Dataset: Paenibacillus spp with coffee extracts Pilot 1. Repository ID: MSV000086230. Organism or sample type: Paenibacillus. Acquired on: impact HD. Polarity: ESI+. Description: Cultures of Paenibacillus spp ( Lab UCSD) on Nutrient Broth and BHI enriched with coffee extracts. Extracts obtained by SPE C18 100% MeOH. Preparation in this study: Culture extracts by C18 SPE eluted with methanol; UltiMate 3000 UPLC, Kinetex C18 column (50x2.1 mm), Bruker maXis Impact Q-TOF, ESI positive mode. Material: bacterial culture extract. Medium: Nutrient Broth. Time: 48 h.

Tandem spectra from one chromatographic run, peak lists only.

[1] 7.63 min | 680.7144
strong (>30%): 680.7131
medium (5-30%): 677.7043 677.4598 677.2057 667.4495 666.9708 666.7093 666.4501 666.2004 665.9469 663.4534 552.3271 551.3215 519.2490 435.2806 268.9868 254.9678 228.9683 214.9503 176.9957
weak (<5%): 438.2819 104.9652

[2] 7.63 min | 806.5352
strong (>30%): 803.8900 803.5567 803.2211 802.8858 784.5397 784.2093 783.8733 783.5379
medium (5-30%): 804.2198 802.5440 791.2789 791.0272 790.7782 784.8767 783.2037 782.8717 765.5228 765.2673 765.0190 764.8584 764.5262 764.1887

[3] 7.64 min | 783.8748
strong (>30%): 783.8743
medium (5-30%): 765.1933 764.8618 764.5276 764.1907
weak (<5%): 782.1340 781.9383 781.7491 781.5238 781.0055 780.5253 780.2767 780.0201 766.0177 765.7621 765.5181 765.2606 765.0209 743.0118 739.7526 739.2623 467.8054

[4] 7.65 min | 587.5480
strong (>30%): 587.5463
medium (5-30%): 520.2614 519.2555
weak (<5%): 521.2614 497.2679 262.8516 254.9723 214.9506 205.0249 186.9763 176.0465 172.9588 162.0276 134.9788 104.9646 90.9475

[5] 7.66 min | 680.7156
strong (>30%): 680.7136
medium (5-30%): 677.7012 666.6950 666.4582 666.2460 666.1931 665.9541 609.4528 607.3880 551.3322 519.2622 240.9540 228.9692 172.9598 104.9641
weak (<5%): 678.9452 677.4444 495.2606 438.7834 409.2576 254.9668 214.9497

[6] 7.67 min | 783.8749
strong (>30%): 783.8738
medium (5-30%): 764.8613 764.5247 764.1938
weak (<5%): 782.3342 781.5245 781.3319 780.7756 780.5252 780.2757 780.0221 766.0195 765.7667 765.5208 765.2695 765.1960 765.0181 739.2535 739.0035 738.7568 647.3674 554.8700

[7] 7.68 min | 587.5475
strong (>30%): 587.5483
medium (5-30%): 520.2607 519.2584
weak (<5%): 585.5143 521.2561 514.4564 214.9508 209.9260 186.9762 176.0445 175.0145 172.9576 104.9653 64.9429

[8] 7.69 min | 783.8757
strong (>30%): 783.8751
medium (5-30%): 765.1970 764.8600 764.5281 764.1921
weak (<5%): 781.5377 780.5211 780.2811 780.0214 769.9329 765.7602 765.5283 765.2664 765.0167 764.7760 750.2584 743.2561 742.7524 739.0105 738.7617 496.3224 117.0648

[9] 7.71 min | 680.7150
strong (>30%): 680.7133
medium (5-30%): 677.7059 677.4560 666.7009 666.4620 666.1978 665.9556 608.3991 551.3320 496.3321 438.2782 254.9700 214.9511 176.0445 172.9601 104.9624
weak (<5%): 677.9547 609.4571 495.2555 268.9878 228.9690 186.9748

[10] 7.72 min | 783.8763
strong (>30%): 783.8756
medium (5-30%): 764.8604 764.5284 764.1929
weak (<5%): 781.7432 781.5185 780.7727 780.5281 780.2764 780.0269 765.7687 765.5215 765.2683 765.2014 764.7721 750.2606 743.5059 743.0101 739.5021 739.0074 647.3677 409.2589

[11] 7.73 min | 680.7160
strong (>30%): 680.7170
medium (5-30%): 677.4636 666.7048 666.4506 609.4482 519.2573 240.9529 228.9675 214.9503 186.9772
weak (<5%): 678.4739 666.2078 665.9546 663.4534 607.3968 495.2656 438.2859 380.2528 200.9343 184.8705 172.9583 104.9662

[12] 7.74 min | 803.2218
strong (>30%): 803.2225 784.5432 784.2102 783.8746 783.5411
medium (5-30%): 801.5446 801.2976 799.5455 791.0363 790.7843 784.8802 783.2102 782.8679 765.0181
weak (<5%): 799.2226 791.2845 786.5311 765.5151 765.2603 764.5156 764.1992 758.5155

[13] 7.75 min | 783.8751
strong (>30%): 783.8747
medium (5-30%): 764.5278 764.1936
weak (<5%): 781.7517 781.5523 781.5115 780.5318 780.2727 780.0284 769.7307 765.5195 765.2696 765.2001 765.0186 764.8598 743.0049 739.0046 738.7595 738.5091 647.3642 525.3499 409.2623

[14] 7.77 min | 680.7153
strong (>30%): 680.7148
medium (5-30%): 677.9597 677.4756 666.7027 666.4504 666.2069 665.9473 663.4476 607.3965 554.3646 551.3240 254.9681 240.9535 228.9683 214.9509 176.0461 172.9587
weak (<5%): 677.7051 677.3737 519.2629 351.2171 186.9768

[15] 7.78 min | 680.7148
strong (>30%): 680.7126
medium (5-30%): 678.4454 677.9492 677.4570 666.4559 666.2053 663.4650 551.3221 519.2574 496.3211 240.9483 228.9672 186.9741 104.9637
weak (<5%): 678.4905 678.2148 612.4168 607.3828 495.2577 409.2564 214.9487 172.9598

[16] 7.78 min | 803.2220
strong (>30%): 803.2194 784.2079 783.8753 783.5388
medium (5-30%): 801.5383 801.2927 801.0475 800.7936 799.5461 790.7781 784.8746 784.5417 783.2037 764.5255
weak (<5%): 800.5442 799.2183 791.0376 790.5266 785.2177 782.8638 765.5104 765.2692

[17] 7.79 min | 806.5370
strong (>30%): 803.8885 803.5562 803.2201 802.8868 784.5391 784.2076 783.8730 783.5389
medium (5-30%): 804.5575 804.2234 802.5429 791.2822 790.7780 785.2038 784.8748 783.2001 782.8664 765.2699
weak (<5%): 791.5333 791.0329 790.5253 765.5165

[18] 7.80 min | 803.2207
strong (>30%): 803.2203 784.2063 783.8723 783.5384
medium (5-30%): 801.5433 801.2947 801.0521 800.8012 786.5377 784.8762 784.5410
weak (<5%): 799.5488 791.2857 791.0258 790.7762 790.5342 787.0344 783.2124 782.8618 765.5136 765.2658 761.5231

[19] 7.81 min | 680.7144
strong (>30%): 680.7128
medium (5-30%): 677.4597 666.4557 666.2006 665.9529 519.2583 228.9673 186.9770
weak (<5%): 678.4879 677.2085 666.7034 607.3911 583.3899 525.3459 496.3163 495.2567 447.2780 392.9832 254.9649 240.9554 172.9601 172.0129

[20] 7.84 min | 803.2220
strong (>30%): 803.2201 784.2076 783.8758 783.5365
medium (5-30%): 801.5437 801.0525 799.5473 784.8766 784.5442
weak (<5%): 801.2935 800.8015 799.2151 790.7888 787.0381 785.2129 783.1924 782.8705 765.5129 765.2654 765.0090 764.5178 754.2555

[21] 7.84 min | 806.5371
strong (>30%): 803.8912 803.5575 803.2219 802.8873 784.5447 784.2089 783.8735 783.5402
medium (5-30%): 804.5532 804.2210 802.5450 790.7849 784.8818 764.5283
weak (<5%): 804.7938 803.0197 791.2800 791.0375 790.5302 787.0402 785.2130 765.2668

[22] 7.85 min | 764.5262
strong (>30%): 764.5258 761.2711
medium (5-30%): 762.0101 761.7682 761.5125 761.4364 761.0168 754.2618 750.5083 750.2690 750.0135 749.7709 744.0001 729.2440 728.4913 719.4951 686.4397 685.4418 254.9690 214.9498 104.9640 102.1000

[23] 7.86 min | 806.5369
strong (>30%): 803.8901 803.5543 803.2213 802.8863 784.2095 783.8744 783.5386
medium (5-30%): 804.5582 804.2247 790.7849 784.8746 784.5446
weak (<5%): 804.7963 802.5466 791.2799 791.0263 790.5322 787.0397 786.7760 785.2126 783.2003 764.5283

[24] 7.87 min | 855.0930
strong (>30%): 855.0939 852.8243 852.5710 803.2225 802.8915 783.8711
medium (5-30%): 853.3284 853.0709 851.9187 851.5842 840.8345 840.5852 840.3297 832.2399 816.8065 816.5480 816.2975 816.0452 803.5534 798.5480 784.2092 783.5411

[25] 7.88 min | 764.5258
strong (>30%): 764.5259
medium (5-30%): 762.5200 762.4245 762.0113 761.7662 761.5156 761.4335 761.2691 761.0123 750.5120 750.2628 750.0117 739.1750 728.4937 695.2287 686.4364 685.4366 268.9872 254.9668 102.0987
weak (<5%): 743.4963 720.1613

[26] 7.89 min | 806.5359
strong (>30%): 803.8896 803.5563 803.2224 802.8865 784.5421 784.2075 783.8757 783.5367
medium (5-30%): 804.2258 802.5481 784.8755
weak (<5%): 804.7908 804.5486 791.2817 791.0314 790.7786 790.5363 787.5207 786.7781 786.5347 785.2121 765.5164

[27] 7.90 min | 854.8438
strong (>30%): 854.8420 853.0751 852.5784 803.2197 802.8854 783.8738
medium (5-30%): 853.3241 852.8244 851.9242 851.5867 841.0850 840.8334 840.5836 840.3312 832.5712 816.5539 816.0526 803.8925 803.5593 798.8861 784.2103 783.5448

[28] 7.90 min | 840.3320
strong (>30%): 784.2101 783.8729 783.5402
medium (5-30%): 840.3306 838.5638 838.0643 837.5927 837.3351 819.5483 785.2088 784.8781 784.5435 686.4432
weak (<5%): 837.2398 837.0723 836.9163 827.3109 820.0519 819.7982 817.5602 782.8718 687.4431

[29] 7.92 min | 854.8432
strong (>30%): 854.8426 853.3279 853.0696 852.8176 852.5820 840.5837 840.3298 803.5545 803.2209 802.8882 783.8728 783.5368
medium (5-30%): 851.9232 851.5869 840.8297 840.0816 832.9006 816.2993 816.0541 812.0579 803.8950 784.2092

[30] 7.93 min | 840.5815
strong (>30%): 840.5865 784.5430 784.2093 783.8742 783.5390
medium (5-30%): 838.5541 837.5733 837.2398 836.9048 820.0545 817.8961 816.5461 784.8789
weak (<5%): 827.0623 826.0814 822.5693 819.8072 819.5557 805.3012 803.2177 797.7952 797.5460

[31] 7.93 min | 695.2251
strong (>30%): 695.2234 692.2222 691.9681 691.7175 680.9670 680.7162
medium (5-30%): 693.4266 693.3892 692.7213 692.4663 691.4679 681.4591 681.2073 680.4625 583.3937 467.8055 254.9684 228.9671 214.9512 186.9757 172.9565 104.9635

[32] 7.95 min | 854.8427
strong (>30%): 854.8403 853.3263 853.0713 852.8267 852.5740 840.8324 840.5814 840.3340 803.5564 803.2216 802.8896 783.8754 783.5439
medium (5-30%): 851.9249 851.5859 841.8132 832.9138 816.5505 816.2952 803.8896 784.5405 784.2164

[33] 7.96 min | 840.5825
strong (>30%): 784.5439 784.2086 783.8755 783.5392
medium (5-30%): 840.5814 838.5651 837.5823 818.2324 817.8991 805.2992 784.8812
weak (<5%): 837.2427 836.9153 820.0504 819.8004 817.5616 805.5345 798.0322 797.7980 785.2042 783.1932 254.9704

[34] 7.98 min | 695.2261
strong (>30%): 695.2250 691.9814 691.7189 680.9631 680.7142
medium (5-30%): 693.4480 692.9723 692.7076 692.4709 692.2255 691.8159 691.4683 681.4635 681.2175 680.4658 467.3078 268.9881 254.9674 240.9538 186.9774 172.9575 104.9648

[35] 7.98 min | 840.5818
strong (>30%): 840.5836 784.5445 784.2098 783.8748 783.5413
medium (5-30%): 838.5762 837.5740 837.2448 822.5689 818.2318 817.8967 817.5606 805.3047 785.2112 784.8841
weak (<5%): 839.0609 836.9125 826.0748 820.0582 802.8849 797.7980 785.5429

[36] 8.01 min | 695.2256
strong (>30%): 695.2251 692.2178 691.9684 691.7214 680.7127
medium (5-30%): 693.5585 693.4581 692.7307 692.4747 692.0567 691.4742 681.4644 681.2169 680.9667 680.4600 677.4418 240.9524 214.9488 176.0437 172.9577 104.9657
weak (<5%): 254.9696

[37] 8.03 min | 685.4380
strong (>30%): 685.4364
weak (<5%): 519.2584 186.9771

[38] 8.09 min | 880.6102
strong (>30%): 880.6115
medium (5-30%): 879.0824 878.8382 878.5873 878.3449 878.0892 865.8401 842.0573 841.8115 840.5704 840.3317 840.0764 822.8992 822.5700 822.2366 803.5524 803.2212 802.8981 784.5393 784.2153 783.8758 783.5379

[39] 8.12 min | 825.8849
strong (>30%): 822.9017 822.5706 822.2345 803.8923 803.5585 803.2234 802.8872 783.8713
medium (5-30%): 823.5671 823.3019 823.2446 821.9050 811.5620 805.5433 804.2275 802.5532 802.2189 784.2149 783.5413 780.0247 779.7773 686.4429

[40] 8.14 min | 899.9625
strong (>30%): 899.9611
medium (5-30%): 880.9455 880.6103 855.0931 854.8450
weak (<5%): 881.6127 881.2742 880.3498 880.2827 856.3446 855.5974 855.3516 854.5936 853.3294 852.8270 840.5851 802.8977 783.8738 641.4347 554.3668 496.3250 438.2843

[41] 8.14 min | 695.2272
strong (>30%): 695.2237 691.9703 691.7198 680.9662 680.7153
medium (5-30%): 693.4742 692.7224 692.4747 692.2252 691.4627 681.4708 681.2139 680.4646 641.4329 496.3294 254.9704 240.9517 214.9543 209.9279 172.9600
weak (<5%): 176.0473 104.9632

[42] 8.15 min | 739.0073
strong (>30%): 739.0058
medium (5-30%): 737.5028 736.7454 736.4914 736.2421 735.4984 728.5026 724.9943 724.2533 723.9977 720.1653 719.8281 719.4966 695.2269 694.9755 680.9653 680.7233 680.4656 519.2620 254.9693 240.9515 176.0457

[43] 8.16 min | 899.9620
strong (>30%): 899.9600
medium (5-30%): 880.6130 855.0927 854.8456
weak (<5%): 881.6121 881.2816 880.9445 880.3515 880.2849 865.8544 856.0878 855.5883 855.3431 854.6038 853.0710 803.2166 802.8872 784.2078 783.5377 612.4114 525.3441 438.2798

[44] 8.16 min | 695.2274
strong (>30%): 695.2250 691.9730 691.7215 680.7151 680.4652
medium (5-30%): 693.4573 692.7260 692.4710 692.2243 691.4678 681.7358 681.4667 681.2161 680.9684 677.7095 559.5215 380.2425 254.9694 240.9524 172.9558 104.9646
weak (<5%): 641.4268

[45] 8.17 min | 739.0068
strong (>30%): 739.0084 736.4992
medium (5-30%): 737.5002 736.6874 736.2495 723.9969 721.4896 720.9850 720.4996 719.8221 695.9711 694.9904 680.9621 680.4617 670.4550 585.4461 525.3517 519.2618 467.3083 380.2377 254.9681 186.9752

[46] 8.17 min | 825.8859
strong (>30%): 823.5681 823.2381 822.9039 822.5694 822.2353 803.8893 803.5551 803.2225 802.8875
medium (5-30%): 824.0504 823.3080 823.0572 808.8087 805.5424 805.2985 804.2271 802.5506 802.2178 784.2093 783.8713 783.5358 686.4437

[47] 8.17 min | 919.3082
strong (>30%): 919.3066 900.6270 900.2929 899.9623 899.6295
medium (5-30%): 917.3859 916.8859 916.6248 916.3557 915.9695 915.6324 915.3020 901.2939 900.9614 878.3402 878.0924 855.3488 855.0944 803.2278 802.8922 784.2057 186.9737

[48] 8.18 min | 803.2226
strong (>30%): 803.2220
medium (5-30%): 801.5419 784.5428 784.2128 783.8741 783.5394
weak (<5%): 801.6697 801.2983 801.0421 800.8008 787.2843 787.0358 786.7878 785.2184 784.8800 783.2791 779.5264 764.7637 757.7670 525.3494 467.3050 172.9579

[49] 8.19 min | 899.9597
strong (>30%): 899.9592
medium (5-30%): 880.9377 880.6068 880.2815 855.3376 855.0927 854.8468
weak (<5%): 896.2791 881.6039 881.2793 856.3296 855.5818 854.5911 853.5865 840.5790 822.5657 803.2216 784.2014 783.8719 525.3502 467.3045 240.9522

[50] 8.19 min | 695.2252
strong (>30%): 695.2252 691.9697 680.9680 680.7128 680.4636
medium (5-30%): 693.4913 692.7203 692.4611 692.2216 691.7172 691.4631 681.4504 681.2186 409.2585 186.9775
weak (<5%): 693.3806 681.9669 613.4252 525.3427 254.9670 214.9535 210.0328

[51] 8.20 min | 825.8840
strong (>30%): 823.5643 822.9027 822.5682 822.2333 803.8885 803.5563 803.2209 802.8876
medium (5-30%): 823.9143 823.8083 823.3122 823.2374 823.0556 821.8922 804.2195 802.5502 802.2101 784.2095 783.8716 783.5397 779.7781 686.4398

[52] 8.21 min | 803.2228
strong (>30%): 803.2215
medium (5-30%): 801.5432 784.5464 784.2078 783.8730 783.5410
weak (<5%): 801.2968 801.0549 800.7973 800.5455 800.1463 799.5416 787.0299 786.7871 786.5334 784.8799 783.2872 764.5154 583.3893 496.3277 447.2902 175.1126

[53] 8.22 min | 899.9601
strong (>30%): 899.9594
medium (5-30%): 880.6125 855.0918 854.8397
weak (<5%): 896.2845 881.6046 881.2758 880.9496 880.2753 856.5817 856.0746 855.8328 855.5964 855.3466 854.5965 803.2278 783.5379 583.3964 554.3685 496.3224 438.2853 240.9537

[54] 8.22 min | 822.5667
strong (>30%): 822.5682 803.8889 803.5540 803.2233 802.8846 685.4354
medium (5-30%): 820.5547 820.3068 820.0540 819.8029 819.5463 818.5596 808.7909 805.2909 804.2223 802.5535 787.0307 780.0228 779.7783 775.7795 686.4418 158.1313

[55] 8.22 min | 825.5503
strong (>30%): 823.2394 822.9033 822.5673 822.2358 803.8917 803.5565 803.2215 802.8864
medium (5-30%): 823.5685 823.3075 821.8987 805.2898 804.2218 802.5502 802.2159 784.2126 783.8686 783.5373 780.0250 687.4411 686.4398 685.4327

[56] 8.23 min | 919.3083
strong (>30%): 919.3058 900.6256 900.2913 899.9589 899.6242
medium (5-30%): 916.3414 915.8561 915.6255 915.3030 903.6089 901.3033 900.9665 895.9440 878.8289 855.5968 855.0850 803.5526 803.2245 802.8828 525.3455 254.9681 186.9738

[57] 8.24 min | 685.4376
strong (>30%): 685.4369

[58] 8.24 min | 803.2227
strong (>30%): 803.2228
medium (5-30%): 801.5438 801.0508 784.5425 784.2099 783.8730 783.5392
weak (<5%): 801.2952 800.7976 799.5406 790.2877 790.0378 787.0361 786.7830 786.5228 784.0269 783.7819 757.9998 679.4619 583.3866 447.2878 438.2832

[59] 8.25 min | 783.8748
strong (>30%): 783.8735
weak (<5%): 781.7219 781.5289 781.3483 780.7737 780.5212 780.2711 780.0219 769.9358 769.0068 768.5186 765.0126 764.7672 764.5184 743.2562 743.0074 742.7549 739.5076 739.2609 739.0067 738.7592 525.3458

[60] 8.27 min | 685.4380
strong (>30%): 685.4373

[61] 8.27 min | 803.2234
strong (>30%): 803.2216
medium (5-30%): 784.2080 783.8741 783.5391
weak (<5%): 801.5457 801.2981 801.0455 800.7939 787.5384 787.2853 787.0346 786.7820 786.5389 784.8748 784.5379 758.0161 467.3034 447.2869 438.2828 380.2404 186.1031 157.0801

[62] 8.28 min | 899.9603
strong (>30%): 899.9595
medium (5-30%): 880.6116 855.3412 855.0900 854.8409 240.9523 172.9587
weak (<5%): 897.3445 896.5965 896.2852 895.9493 881.6034 880.9446 880.2823 856.5821 856.3379 855.5919 854.5975 803.2266 802.8939 583.3958 496.3267

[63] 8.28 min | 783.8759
strong (>30%): 783.8752
medium (5-30%): 780.5214 780.2715 739.2506
weak (<5%): 781.7443 781.5301 781.3427 780.7711 780.0236 770.1395 768.7711 765.0168 764.7708 764.5148 743.5006 743.0084 742.7454 739.5060 738.7606 409.2632 124.0606 122.0699
